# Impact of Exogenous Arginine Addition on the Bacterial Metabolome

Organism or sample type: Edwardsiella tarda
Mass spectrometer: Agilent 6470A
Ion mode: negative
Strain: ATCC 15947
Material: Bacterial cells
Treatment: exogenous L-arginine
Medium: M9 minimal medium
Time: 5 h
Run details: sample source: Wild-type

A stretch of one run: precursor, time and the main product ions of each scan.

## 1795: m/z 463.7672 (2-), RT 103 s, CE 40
78.9578 22
95.5518 25
115.9217 19
179.2885 19
213.7418 20
219.8346 82
219.8609 43
267.2329 100
283.8014 28
286.4335 19
322.6522 22
373.1706 21
541.3712 20
609.9260 19

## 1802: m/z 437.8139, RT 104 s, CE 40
51.9082 33
54.1264 37
56.8685 37
86.4792 43
96.2989 35
99.9241 38
112.6565 32
156.3739 36
218.5941 65
218.6390 40
269.2128 100
327.5520 37

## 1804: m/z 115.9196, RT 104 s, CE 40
99.9247 100
115.9197 76

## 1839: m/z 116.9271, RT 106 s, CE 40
99.9246 17
100.9247 2
116.9277 100

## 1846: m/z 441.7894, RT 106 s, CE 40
137.1663 54
149.1674 51
224.7701 100
224.7934 67

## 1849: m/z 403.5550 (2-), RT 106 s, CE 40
60.5094 17
78.9578 100
99.9248 19
112.9846 23
134.0453 23
152.9943 26
202.8571 17
221.7613 74
267.2336 70
280.2290 16
303.4456 16
339.6233 16
604.7227 18
693.1024 19

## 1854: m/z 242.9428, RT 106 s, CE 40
55.0640 5
68.9944 39
112.9842 66
113.9875 13
116.9190 6
116.9271 9
118.9651 21
122.8927 13
130.9425 5
146.9600 63
148.8642 9
148.9556 15
174.9552 100
206.8214 6

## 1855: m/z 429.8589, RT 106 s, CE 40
67.9273 8
68.9946 23
78.9578 100
104.8750 8
112.9844 32
128.8992 12
147.8980 21
221.1267 31
222.8875 29
241.8854 43
316.8747 17
335.8718 32
346.0060 8
429.8577 55

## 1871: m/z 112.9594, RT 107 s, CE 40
68.9948 100

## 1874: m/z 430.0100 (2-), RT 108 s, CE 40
68.9945 16
78.9577 100
112.9843 26
128.8999 11
147.8989 14
151.3675 8
219.0025 20
219.0288 37
222.8875 34
234.3086 9
241.8852 27
316.8740 14
335.8723 40
585.5104 8

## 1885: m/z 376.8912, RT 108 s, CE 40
51.0513 41
84.0122 44
99.9245 100
106.0367 40
170.8684 55
346.7459 43

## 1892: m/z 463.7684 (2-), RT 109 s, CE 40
120.6393 11
152.5140 12
159.7460 12
219.2105 100
223.9334 11
267.2032 16
267.2321 77
283.8007 24
764.1016 12
